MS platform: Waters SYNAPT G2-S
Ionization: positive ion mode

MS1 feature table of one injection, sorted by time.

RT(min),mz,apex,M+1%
13.98,785.625,6.7e2,-
13.98,825.564,6.2e2,-
13.98,831.572,6.1e2,-
13.98,479.371,5.9e2,-
13.98,771.605,5.6e2,-
14.01,943.708,2.1e3,-
14.01,694.557,2.0e3,-
14.01,610.181,1.7e3,49
14.01,589.477,1.4e3,-
14.01,618.615,1.3e3,-
14.01,720.541,1.2e3,-
14.01,604.528,1.1e3,-
14.01,111.079,1.0e3,-
14.01,786.582,1.0e3,-
14.01,813.549,9.4e2,63
14.01,771.569,9.1e2,-
14.01,943.655,8.2e2,-
14.01,206.139,7.3e2,-
14.01,776.541,6.7e2,-
14.01,945.680,6.0e2,-
14.01,867.702,5.8e2,-
14.01,669.529,5.3e2,-
14.04,549.484,3.8e3,-
14.04,617.501,2.5e3,-
14.04,578.518,2.3e3,-
14.04,384.331,1.4e3,-
14.04,761.528,1.4e3,-
14.04,777.551,1.0e3,-
14.04,611.540,9.6e2,-
14.04,829.558,8.5e2,-
14.04,963.676,7.8e2,-
14.04,745.527,7.5e2,-
14.04,797.565,6.5e2,-
14.04,95.060,6.1e2,-
14.04,951.688,5.2e2,-
14.10,668.542,1.6e3,-
14.10,720.574,1.3e3,-
14.10,815.579,1.1e3,71
14.10,758.541,7.6e2,-
14.10,921.675,7.5e2,-
